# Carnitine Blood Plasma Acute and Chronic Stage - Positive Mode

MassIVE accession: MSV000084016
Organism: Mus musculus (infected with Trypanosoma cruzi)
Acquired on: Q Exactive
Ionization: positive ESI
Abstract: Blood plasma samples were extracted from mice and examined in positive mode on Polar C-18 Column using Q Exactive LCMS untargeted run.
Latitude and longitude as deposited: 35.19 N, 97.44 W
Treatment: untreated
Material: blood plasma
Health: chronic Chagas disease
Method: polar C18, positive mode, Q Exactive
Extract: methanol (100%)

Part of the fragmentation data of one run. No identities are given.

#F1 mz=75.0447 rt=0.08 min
strong (>30%): 75.045 57.034
medium (5-30%): 71.112
weak (<5%): 63.623 56.821 62.856

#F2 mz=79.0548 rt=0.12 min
strong (>30%): 79.055 53.039
medium (5-30%): 77.039 51.024
weak (<5%): 71.477 71.480 77.285 77.130 69.157 72.114 59.563

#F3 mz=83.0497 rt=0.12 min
strong (>30%): 55.055 83.050
weak (<5%): 53.039

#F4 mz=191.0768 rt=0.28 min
strong (>30%): 191.076 173.030
medium (5-30%): 62.982 84.081
weak (<5%): 130.086

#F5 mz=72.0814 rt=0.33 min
strong (>30%): 55.055 72.081
medium (5-30%): 57.058
weak (<5%): 56.050 53.039

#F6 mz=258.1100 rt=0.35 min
strong (>30%): 104.107
medium (5-30%): 258.110 125.000 86.097 184.073 60.082
weak (<5%): 98.985 71.074

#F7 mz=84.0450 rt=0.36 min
strong (>30%): 84.045
medium (5-30%): 56.050

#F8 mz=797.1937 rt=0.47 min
strong (>30%): 572.108 677.151 299.012 633.161 233.003 443.067 233.053 204.084 362.045 360.066 294.106 506.098 251.064 167.043

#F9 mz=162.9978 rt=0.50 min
strong (>30%): 62.982 162.998
weak (<5%): 144.987 139.982 121.040 103.039 104.042 146.035 60.081 61.085 140.030 117.055

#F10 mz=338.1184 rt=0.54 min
strong (>30%): 176.066
medium (5-30%): 248.087 338.118 174.991 193.002
weak (<5%): 218.006 86.097 175.995 217.002 56.965 238.038 256.049 70.066 188.066

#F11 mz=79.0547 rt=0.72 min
strong (>30%): 56.966
medium (5-30%): 79.055 63.998 67.511 76.516 61.011 53.039
weak (<5%): 58.506 77.013

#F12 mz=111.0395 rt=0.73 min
strong (>30%): 88.005 97.010
weak (<5%): 106.015 87.004 83.061 83.050 56.965 78.999 55.055 77.013 57.936

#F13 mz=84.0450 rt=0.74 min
strong (>30%): 84.045
medium (5-30%): 56.050

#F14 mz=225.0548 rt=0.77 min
strong (>30%): 176.059 202.039 158.049 220.049 56.966
medium (5-30%): 189.014 194.070 104.993 84.960 184.028 140.038 161.019 147.033
weak (<5%): 129.022

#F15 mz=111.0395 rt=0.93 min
strong (>30%): 88.005 97.010
weak (<5%): 56.966 83.061 106.015 78.999 77.013 55.055 87.004 60.045 83.050 68.008

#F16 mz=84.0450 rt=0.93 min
strong (>30%): 84.045
medium (5-30%): 56.050

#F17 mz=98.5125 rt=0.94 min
strong (>30%): 87.005
medium (5-30%): 56.966 77.999 72.938 96.010 90.948 70.066
weak (<5%): 71.050

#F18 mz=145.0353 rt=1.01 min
strong (>30%): 122.019
medium (5-30%): 99.044 97.008 84.960 78.998 121.966
weak (<5%): 71.050 104.009 127.039 60.987 145.036 85.029 62.930 140.030

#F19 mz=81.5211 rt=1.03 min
strong (>30%): 56.966
medium (5-30%): 79.055
weak (<5%): 79.018 53.039 70.013

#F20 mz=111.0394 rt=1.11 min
strong (>30%): 88.005 97.010
weak (<5%): 56.966 55.055 83.061 106.015 78.999 83.050 77.013 87.005 57.936 60.045

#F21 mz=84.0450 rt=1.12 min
strong (>30%): 84.045
medium (5-30%): 56.050

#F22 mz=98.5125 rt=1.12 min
strong (>30%): 87.005 56.966
medium (5-30%): 72.938 77.999 96.010 90.948
weak (<5%): 70.066 71.050

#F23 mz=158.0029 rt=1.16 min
strong (>30%): 125.003 106.992 97.008
medium (5-30%): 78.998 111.969
weak (<5%): 112.076 139.982 158.003 60.987 130.008 148.018 70.942 113.060 74.024

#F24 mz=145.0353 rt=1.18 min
strong (>30%): 122.019
medium (5-30%): 99.044 97.008 84.960 121.966 78.998
weak (<5%): 71.050 104.009 127.039 60.987 145.036 62.930 85.029 81.034

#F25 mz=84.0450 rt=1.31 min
strong (>30%): 84.045
medium (5-30%): 56.050

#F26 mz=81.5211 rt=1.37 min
strong (>30%): 56.966
medium (5-30%): 79.055
weak (<5%): 79.018 53.039

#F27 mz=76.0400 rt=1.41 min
strong (>30%): 76.040
medium (5-30%): 58.030 58.066

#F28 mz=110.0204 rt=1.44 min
strong (>30%): 87.005
medium (5-30%): 96.010 77.999
weak (<5%): 82.066 72.938 90.948

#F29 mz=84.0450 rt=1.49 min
strong (>30%): 84.045
medium (5-30%): 56.050

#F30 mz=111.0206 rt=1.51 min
strong (>30%): 88.005 97.010
weak (<5%): 83.061 56.966 106.015 55.055 83.050 87.005 78.999 94.029 60.045 68.008 77.013 57.936

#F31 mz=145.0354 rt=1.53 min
strong (>30%): 122.019
medium (5-30%): 99.045 97.008 121.966 78.998
weak (<5%): 71.050 84.960 104.009 60.987 127.039 145.036 62.930 99.004 81.034

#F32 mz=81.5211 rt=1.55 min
strong (>30%): 56.966
medium (5-30%): 79.055
weak (<5%): 53.039 79.018 70.013

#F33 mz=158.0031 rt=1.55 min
strong (>30%): 125.003 106.992 97.008
medium (5-30%): 78.998 83.050
weak (<5%): 112.076 111.969 112.112 130.065 130.008 60.987 148.018 141.970 74.024

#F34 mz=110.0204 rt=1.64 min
strong (>30%): 87.005
medium (5-30%): 77.999 96.010
weak (<5%): 72.938 82.066 90.948

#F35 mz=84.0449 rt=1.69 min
strong (>30%): 84.045
medium (5-30%): 56.050

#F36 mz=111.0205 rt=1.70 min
strong (>30%): 88.005 97.010
medium (5-30%): 56.965
weak (<5%): 78.999 83.061 77.013 83.050 87.004 55.055 106.015 94.029 60.045 93.070 79.019

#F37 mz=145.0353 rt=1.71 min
strong (>30%): 122.019
medium (5-30%): 99.044 97.008 121.966 78.998
weak (<5%): 84.960 71.050 104.009 62.930 60.987 127.039 145.036 85.029 140.030

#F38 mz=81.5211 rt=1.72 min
strong (>30%): 56.966
medium (5-30%): 79.055
weak (<5%): 79.018 53.039 74.976

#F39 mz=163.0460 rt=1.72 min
strong (>30%): 139.982 116.966 80.946
medium (5-30%): 140.030 98.956 163.047
weak (<5%): 84.960 98.976 56.966 73.029 110.012 117.055 70.026 138.034

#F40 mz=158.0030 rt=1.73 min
strong (>30%): 125.003 106.992 97.008
medium (5-30%): 78.998
weak (<5%): 112.076 111.968 148.019 113.060 130.008 112.112 158.003 74.024 60.987 56.966

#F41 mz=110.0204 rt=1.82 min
strong (>30%): 87.004
medium (5-30%): 96.010 77.999
weak (<5%): 72.938 82.066 90.948

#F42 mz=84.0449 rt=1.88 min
strong (>30%): 84.045
medium (5-30%): 56.050

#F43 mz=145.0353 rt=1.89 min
strong (>30%): 122.019
medium (5-30%): 97.008 99.044 121.966 78.998 84.960
weak (<5%): 104.009 71.050 127.039 145.036 60.987 62.930 81.034 85.029

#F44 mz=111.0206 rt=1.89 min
strong (>30%): 88.005 97.010
medium (5-30%): 56.966
weak (<5%): 83.061 87.004 77.013 106.015 78.999 55.055 83.050 60.045 94.029 79.018 93.070

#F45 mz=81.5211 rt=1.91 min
strong (>30%): 56.966
medium (5-30%): 79.055
weak (<5%): 79.018 53.039 70.013

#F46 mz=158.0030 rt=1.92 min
strong (>30%): 125.003 97.008 106.992
medium (5-30%): 78.998
weak (<5%): 112.076 111.969 60.987 158.003 130.008 113.060 74.024 148.018 70.066 84.081

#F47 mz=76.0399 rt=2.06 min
strong (>30%): 76.040
medium (5-30%): 58.029 58.066
weak (<5%): 70.745 56.050

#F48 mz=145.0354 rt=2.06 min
strong (>30%): 122.019
medium (5-30%): 97.008 99.044 78.998 121.966
weak (<5%): 84.960 104.009 60.987 71.050 127.039 145.036 62.930 85.029 102.971

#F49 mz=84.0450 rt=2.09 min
strong (>30%): 84.045
medium (5-30%): 56.050

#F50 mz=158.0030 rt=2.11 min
strong (>30%): 125.003 97.008 106.992
medium (5-30%): 78.998
weak (<5%): 112.076 111.968 148.018 130.008 158.003 113.060 74.024 60.987 102.092 84.960

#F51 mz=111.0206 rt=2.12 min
strong (>30%): 88.005 97.010
medium (5-30%): 56.966
weak (<5%): 83.061 106.015 77.013 87.004 83.050 55.055 78.999 79.018 57.935 68.008 93.045

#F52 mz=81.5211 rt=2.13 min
strong (>30%): 56.966
medium (5-30%): 79.055
weak (<5%): 79.018 53.039 70.013

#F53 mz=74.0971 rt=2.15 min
strong (>30%): 74.097 56.050
medium (5-30%): 57.034 57.071

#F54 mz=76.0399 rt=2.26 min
strong (>30%): 76.040 58.029
medium (5-30%): 58.066
weak (<5%): 56.050

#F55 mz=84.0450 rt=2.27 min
strong (>30%): 84.045
medium (5-30%): 56.050

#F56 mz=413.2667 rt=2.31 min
strong (>30%): 413.266
medium (5-30%): 301.142
weak (<5%): 105.034 292.999 355.270 189.016 70.066 96.086

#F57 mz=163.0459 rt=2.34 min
strong (>30%): 139.982 116.966 80.946
medium (5-30%): 140.030 98.956 163.046
weak (<5%): 84.960 73.029 56.965 98.976 119.018 110.012 138.034 122.019

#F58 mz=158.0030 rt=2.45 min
strong (>30%): 125.003 106.992 97.008
medium (5-30%): 78.998
weak (<5%): 112.076 130.008 148.019 158.003 74.024 120.024 60.987 56.966 102.092 113.060

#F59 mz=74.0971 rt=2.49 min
strong (>30%): 74.097 56.050
medium (5-30%): 57.034 57.071

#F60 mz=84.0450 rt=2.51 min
strong (>30%): 84.045
medium (5-30%): 56.050
